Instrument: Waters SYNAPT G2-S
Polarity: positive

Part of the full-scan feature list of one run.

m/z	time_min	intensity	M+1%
732.237	0.38	8.3e3	-
658.176	0.38	8.1e3	-
475.202	0.38	8.0e3	-
496.214	0.38	8.0e3	-
598.246	0.38	7.9e3	-
436.144	0.40	4.4e6	16
228.087	0.40	9.4e5	10
409.182	0.40	8.4e5	19
452.117	0.40	7.3e5	18
214.069	0.40	5.8e5	7
395.167	0.40	5.5e5	7
303.117	0.40	4.5e5	-
323.145	0.40	2.5e5	12
305.134	0.40	2.3e5	11
349.161	0.40	1.9e5	17
379.170	0.40	1.8e5	18
417.148	0.40	1.7e5	15
527.210	0.40	1.4e5	26
345.127	0.40	1.2e5	13
304.343	0.40	1.0e5	-
493.143	0.40	9.5e4	21
261.109	0.40	9.4e4	15
192.066	0.40	9.3e4	12
583.175	0.40	9.1e4	26
376.122	0.40	8.9e4	28
419.167	0.40	8.0e4	27
416.166	0.40	7.4e4	-
394.182	0.40	7.4e4	-
507.180	0.40	7.1e4	21
550.224	0.40	7.1e4	32
198.076	0.40	7.0e4	-
346.112	0.40	6.7e4	22
227.103	0.40	6.4e4	18
582.192	0.40	6.4e4	-
469.203	0.40	6.2e4	25
336.128	0.40	6.2e4	14
287.124	0.40	5.6e4	-
399.138	0.40	5.4e4	20
216.087	0.40	4.9e4	-
459.160	0.40	4.8e4	24
215.103	0.40	4.6e4	-
347.145	0.40	4.5e4	18
507.229	0.40	4.4e4	-
530.196	0.40	4.4e4	-
609.214	0.40	4.0e4	28
540.240	0.40	3.9e4	30
453.169	0.40	3.8e4	-
490.204	0.40	3.7e4	-
168.066	0.40	3.6e4	-
124.037	0.40	3.4e4	-
418.133	0.40	3.4e4	-
458.175	0.40	3.4e4	-
113.021	0.40	3.4e4	-
197.092	0.40	3.3e4	-
549.240	0.40	3.0e4	-
209.093	0.40	2.9e4	-
358.161	0.40	2.6e4	-
185.093	0.40	2.6e4	-
360.130	0.40	2.6e4	-
491.187	0.40	2.5e4	-
179.082	0.40	2.5e4	-
531.182	0.40	2.5e4	-
392.169	0.40	2.5e4	-
146.060	0.40	2.4e4	-
173.092	0.40	2.4e4	-
450.150	0.40	2.3e4	-
448.193	0.40	2.3e4	-
244.080	0.40	2.3e4	-
361.101	0.40	2.2e4	-
393.191	0.40	2.2e4	-
523.151	0.40	2.2e4	-
408.198	0.40	2.1e4	-
132.045	0.40	2.1e4	-
639.272	0.40	2.1e4	-
405.144	0.40	2.1e4	-
564.213	0.40	2.1e4	-
128.071	0.40	2.1e4	-
150.055	0.40	2.1e4	-
289.139	0.40	2.1e4	-
524.209	0.40	2.0e4	-
565.162	0.40	1.9e4	-
401.155	0.40	1.9e4	-
324.130	0.40	1.9e4	-
565.233	0.40	1.9e4	-
304.638	0.40	1.9e4	-
200.092	0.40	1.8e4	-
155.082	0.40	1.8e4	-
317.135	0.40	1.8e4	-
475.154	0.40	1.8e4	-
203.103	0.40	1.7e4	-
400.171	0.40	1.7e4	-
406.182	0.40	1.7e4	-
167.082	0.40	1.6e4	-
218.103	0.40	1.6e4	-
484.214	0.40	1.6e4	-
164.071	0.40	1.6e4	-
589.233	0.40	1.5e4	-
525.241	0.40	1.5e4	-
472.193	0.40	1.5e4	-
439.192	0.40	1.4e4	-
152.071	0.40	1.4e4	-
546.195	0.40	1.4e4	-
478.205	0.40	1.4e4	-
182.082	0.40	1.4e4	-
642.204	0.40	1.4e4	-
344.143	0.40	1.3e4	-
302.133	0.40	1.3e4	-
267.096	0.40	1.3e4	-
154.049	0.40	1.3e4	-
624.201	0.40	1.3e4	-
697.274	0.40	1.2e4	-
486.206	0.40	1.2e4	-
341.134	0.40	1.2e4	-
257.114	0.40	1.2e4	-
714.233	0.40	1.2e4	-
143.082	0.40	1.2e4	-
804.257	0.40	1.2e4	-
390.187	0.40	1.1e4	-
268.080	0.40	1.1e4	-
191.082	0.40	1.1e4	-
522.171	0.40	1.1e4	-
449.176	0.40	1.1e4	-
621.261	0.40	1.1e4	-
286.140	0.40	1.0e4	-
584.229	0.40	1.0e4	-
484.142	0.40	1.0e4	-
572.208	0.40	1.0e4	-
487.205	0.40	9.8e3	-
381.128	0.40	9.6e3	-
293.135	0.40	9.4e3	-
661.255	0.40	9.4e3	-
571.222	0.40	9.3e3	-
161.071	0.40	9.1e3	-
165.066	0.40	9.1e3	-
243.135	0.40	9.1e3	-
512.186	0.40	9.0e3	-
662.239	0.40	9.0e3	-
482.139	0.40	8.9e3	-
234.098	0.40	8.7e3	-
327.116	0.40	8.7e3	-
403.105	0.40	8.7e3	-
474.175	0.40	8.5e3	-
364.122	0.40	8.5e3	-
262.140	0.40	8.5e3	-
241.119	0.40	8.4e3	-
343.111	0.40	8.3e3	-
134.071	0.40	7.6e3	-
348.128	0.40	7.6e3	-
246.098	0.41	3.6e6	10
210.077	0.41	4.4e5	10
265.112	0.41	2.6e5	16
455.188	0.41	1.9e5	-
437.178	0.41	1.7e5	19
415.167	0.41	1.6e5	-
432.171	0.41	1.2e5	24
393.151	0.41	1.1e5	-
412.193	0.41	8.2e4	-
359.145	0.41	7.5e4	23
353.156	0.41	7.2e4	15
186.076	0.41	7.0e4	-
138.055	0.41	5.8e4	-
174.055	0.41	5.7e4	-
394.157	0.41	5.0e4	-
398.155	0.41	4.6e4	-
144.066	0.41	3.9e4	-
563.229	0.41	3.8e4	-
586.246	0.41	3.8e4	-
431.187	0.41	3.3e4	-
285.107	0.41	3.3e4	-
243.097	0.41	3.0e4	-
288.127	0.41	2.9e4	-
415.133	0.41	2.4e4	-
126.055	0.41	2.4e4	-
473.198	0.41	2.3e4	-
864.279	0.41	2.2e4	-
865.266	0.41	2.2e4	38
510.202	0.41	2.2e4	51
467.188	0.41	2.0e4	-
354.140	0.41	1.9e4	-
319.091	0.41	1.9e4	-
84.045	0.41	1.7e4	-
137.071	0.41	1.7e4	-
485.199	0.41	1.7e4	-
269.113	0.41	1.6e4	-
191.103	0.41	1.6e4	-
492.159	0.41	1.6e4	-
162.055	0.41	1.5e4	-
361.159	0.41	1.5e4	-
226.069	0.41	1.5e4	-
407.166	0.41	1.5e4	-
198.098	0.41	1.4e4	-
90.055	0.41	1.3e4	-
411.161	0.41	1.3e4	-
120.045	0.41	1.2e4	-
657.283	0.41	1.2e4	-
406.134	0.41	1.2e4	-
108.045	0.41	1.2e4	-
154.035	0.41	1.2e4	-
374.155	0.41	1.1e4	-
122.060	0.41	1.1e4	-
